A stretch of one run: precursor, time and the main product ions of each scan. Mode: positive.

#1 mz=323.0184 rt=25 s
- 323.018 : 84
- 306.075 : 1
- 305.222 : 1
- 305.027 : 25
- 304.024 : 100
- 295.024 : 14
- 251.034 : 11
- 236.082 : 1
- 223.039 : 1
- 196.133 : 2

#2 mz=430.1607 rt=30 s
- 413.077 : 13
- 413.048 : 2
- 412.281 : 4
- 412.048 : 3
- 409.894 : 2
- 385.103 : 100
- 368.076 : 10
- 360.026 : 2
- 342.018 : 11
- 341.018 : 4
- 320.919 : 28
- 319.925 : 5
- 318.922 : 18
- 296.850 : 2
- 293.922 : 2
- 279.029 : 2
- 238.067 : 2
- 216.124 : 2
- 210.950 : 3
- 208.953 : 6
- 196.969 : 2
- 182.892 : 2

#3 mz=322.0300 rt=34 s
- 322.035 : 12
- 304.024 : 100
- 303.040 : 6
- 295.024 : 5
- 251.034 : 4
- 175.002 : 1

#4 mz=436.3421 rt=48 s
- 436.336 : 5
- 418.326 : 30
- 417.322 : 32
- 337.232 : 73
- 336.228 : 100
- 335.244 : 5
- 326.280 : 3
- 309.254 : 3
- 308.269 : 2
- 229.163 : 1
- 228.160 : 3
- 227.195 : 20
- 226.191 : 52
- 211.152 : 6
- 210.168 : 7
- 210.149 : 17
- 209.165 : 22
- 182.154 : 2

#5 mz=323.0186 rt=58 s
- 323.019 : 85
- 306.076 : 1
- 305.223 : 1
- 305.027 : 24
- 304.024 : 100
- 295.024 : 13
- 251.034 : 10
- 196.133 : 1

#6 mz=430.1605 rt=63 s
- 422.177 : 2
- 413.077 : 12
- 412.246 : 2
- 412.045 : 5
- 402.128 : 2
- 385.103 : 100
- 368.077 : 10
- 360.029 : 2
- 342.018 : 8
- 341.017 : 3
- 320.919 : 29
- 319.927 : 5
- 318.922 : 19
- 315.219 : 2
- 279.030 : 3
- 210.951 : 3
- 208.953 : 9
- 164.005 : 2
- 158.985 : 2
- 127.881 : 2
- 117.995 : 3
- 106.956 : 2

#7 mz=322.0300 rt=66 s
- 322.035 : 13
- 304.024 : 100
- 303.040 : 6
- 295.024 : 4
- 251.034 : 3
- 236.106 : 1

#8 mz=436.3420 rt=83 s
- 436.336 : 7
- 418.326 : 42
- 417.322 : 27
- 337.232 : 94
- 336.228 : 100
- 335.244 : 4
- 326.281 : 4
- 325.297 : 1
- 318.217 : 2
- 310.257 : 2
- 309.254 : 1
- 308.270 : 2
- 229.163 : 2
- 228.160 : 5
- 227.195 : 29
- 226.191 : 58
- 211.152 : 7
- 210.168 : 11
- 210.149 : 19
- 209.165 : 24
- 183.157 : 1
- 182.154 : 3

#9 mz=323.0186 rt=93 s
- 323.018 : 91
- 305.222 : 1
- 305.027 : 23
- 304.024 : 100
- 295.024 : 16
- 251.034 : 11
- 223.039 : 1
- 196.133 : 1
- 175.002 : 1

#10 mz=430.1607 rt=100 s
- 416.663 : 2
- 413.076 : 9
- 412.244 : 4
- 412.046 : 5
- 386.264 : 2
- 385.103 : 100
- 368.076 : 9
- 360.027 : 3
- 342.017 : 14
- 341.020 : 2
- 334.782 : 2
- 333.094 : 2
- 320.919 : 35
- 319.926 : 6
- 318.922 : 22
- 279.030 : 3
- 216.124 : 3
- 210.950 : 4
- 208.954 : 10
- 178.015 : 2
- 146.117 : 2
- 117.995 : 3

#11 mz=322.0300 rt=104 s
- 322.035 : 13
- 304.024 : 100
- 303.040 : 6
- 295.024 : 5
- 251.034 : 4

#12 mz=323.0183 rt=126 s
- 323.018 : 100
- 305.027 : 10
- 304.024 : 64
- 295.024 : 13
- 251.034 : 11
- 223.039 : 1
- 175.002 : 1

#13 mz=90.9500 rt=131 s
- 89.002 : 10
- 88.004 : 68
- 83.997 : 52
- 79.997 : 21
- 78.999 : 100
- 58.945 : 6

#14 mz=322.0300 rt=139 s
- 322.035 : 16
- 304.024 : 100
- 303.040 : 4
- 175.002 : 1

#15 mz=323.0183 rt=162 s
- 323.018 : 100
- 305.028 : 6
- 304.024 : 45
- 295.024 : 13
- 251.034 : 10
- 223.039 : 1
- 175.002 : 1

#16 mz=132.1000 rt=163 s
- 120.024 : 3
- 119.951 : 3
- 116.864 : 2
- 114.091 : 10
- 113.964 : 11
- 113.959 : 5
- 113.940 : 2
- 109.889 : 2
- 88.076 : 100
- 83.054 : 2
- 77.912 : 2
- 72.937 : 2
- 70.065 : 2
- 62.023 : 2
- 61.023 : 2
- 55.952 : 2
- 51.956 : 2

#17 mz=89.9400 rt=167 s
- 87.004 : 36
- 82.996 : 85
- 77.999 : 100
- 77.929 : 4
- 68.993 : 17
- 58.045 : 4
- 57.939 : 4

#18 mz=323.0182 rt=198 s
- 323.018 : 100
- 305.028 : 7
- 304.024 : 48
- 295.024 : 12
- 251.034 : 10
- 223.039 : 1
- 175.002 : 1

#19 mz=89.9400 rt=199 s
- 87.004 : 35
- 83.054 : 3
- 82.996 : 65
- 82.023 : 3
- 79.994 : 3
- 77.999 : 100
- 68.993 : 12
- 66.083 : 2

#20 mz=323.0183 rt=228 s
- 323.019 : 100
- 305.028 : 6
- 304.024 : 50
- 295.024 : 11
- 251.034 : 9
- 223.039 : 1
- 175.002 : 1

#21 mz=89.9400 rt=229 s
- 87.004 : 37
- 82.996 : 68
- 78.999 : 4
- 77.999 : 100
- 71.954 : 4
- 68.993 : 12
- 66.949 : 4
- 66.901 : 3
- 65.010 : 4
- 61.916 : 4
- 58.932 : 4
- 56.020 : 3
- 51.921 : 3

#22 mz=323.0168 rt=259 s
- 323.019 : 100
- 305.028 : 7
- 304.025 : 50
- 295.024 : 12
- 251.034 : 9
- 223.039 : 1
- 175.003 : 1

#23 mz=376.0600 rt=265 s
- 359.040 : 65
- 349.082 : 1
- 341.029 : 100
- 323.018 : 15
- 120.024 : 1

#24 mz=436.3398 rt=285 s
- 436.336 : 5
- 418.325 : 28
- 417.322 : 9
- 391.284 : 100
- 371.831 : 4
- 338.035 : 4
- 337.232 : 76
- 336.228 : 40
- 324.915 : 6
- 323.919 : 5
- 306.714 : 3
- 279.161 : 5
- 258.081 : 4
- 245.192 : 4
- 227.195 : 15
- 226.191 : 22
- 210.168 : 7
- 210.149 : 7
- 209.165 : 11
- 200.065 : 3
- 186.895 : 3
- 127.969 : 4

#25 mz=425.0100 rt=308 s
- 409.823 : 4
- 407.765 : 4
- 406.894 : 54
- 406.836 : 77
- 404.999 : 4
- 344.938 : 81
- 326.927 : 74
- 320.115 : 4
- 302.140 : 4
- 300.029 : 6
- 299.349 : 4
- 298.032 : 14
- 291.995 : 3
- 266.777 : 4
- 243.792 : 3
- 241.966 : 3
- 231.045 : 4
- 173.047 : 100
- 171.049 : 46
- 109.019 : 4

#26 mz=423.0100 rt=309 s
- 405.841 : 3
- 404.847 : 46
- 394.794 : 6
- 324.879 : 6
- 324.209 : 3
- 298.032 : 8
- 296.034 : 4
- 295.334 : 3
- 208.821 : 4
- 173.047 : 52
- 171.049 : 100
- 106.121 : 4

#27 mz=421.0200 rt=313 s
- 414.814 : 5
- 356.261 : 8
- 347.981 : 11
- 296.032 : 16
- 284.000 : 5
- 227.961 : 5
- 221.863 : 5
- 188.835 : 6
- 171.049 : 100
- 161.018 : 5
- 116.009 : 5

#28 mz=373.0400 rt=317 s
- 357.068 : 2
- 356.226 : 4
- 355.834 : 2
- 355.223 : 100
- 354.970 : 13
- 354.917 : 17
- 354.853 : 1
- 354.239 : 14
- 338.217 : 2
- 337.212 : 21
- 327.982 : 5
- 327.930 : 6
- 326.931 : 4
- 310.909 : 4
- 293.016 : 2
- 292.899 : 5
- 275.005 : 21
- 245.186 : 2
- 242.138 : 2
- 227.176 : 2
- 187.096 : 2

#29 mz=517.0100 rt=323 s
- 500.027 : 7
- 499.850 : 100
- 498.856 : 49
- 472.054 : 7
- 471.977 : 24
- 471.953 : 35
- 471.863 : 6
- 467.870 : 4
- 449.933 : 4
- 428.045 : 4
- 425.054 : 5
- 419.037 : 6
- 416.382 : 4
- 374.878 : 4
- 352.661 : 4
- 341.278 : 5
- 298.230 : 5
- 260.000 : 4
- 247.005 : 5
- 240.815 : 4
- 159.947 : 4
- 154.900 : 4

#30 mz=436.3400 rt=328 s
- 419.052 : 18
- 418.890 : 13
- 418.326 : 28
- 418.077 : 15
- 418.027 : 5
- 417.323 : 25
- 410.805 : 5
- 408.036 : 11
- 400.063 : 4
- 392.794 : 5
- 392.074 : 4
- 391.285 : 66
- 391.201 : 5
- 337.232 : 70
- 336.228 : 100
- 311.021 : 5
- 227.195 : 19
- 226.192 : 51
- 210.169 : 8
- 210.149 : 16
- 209.165 : 18
- 191.841 : 4

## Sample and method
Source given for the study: environmental samples
Instrument: LTQ Orbitrap Velos Pro
Study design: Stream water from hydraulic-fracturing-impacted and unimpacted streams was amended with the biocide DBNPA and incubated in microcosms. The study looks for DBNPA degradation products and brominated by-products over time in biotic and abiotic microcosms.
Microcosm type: abiotic
Health: hydraulic fracturing impacted
Time: day 7
Material: stream water
Setting: Laurel stream
Treatment: DBNPA biocide
Project: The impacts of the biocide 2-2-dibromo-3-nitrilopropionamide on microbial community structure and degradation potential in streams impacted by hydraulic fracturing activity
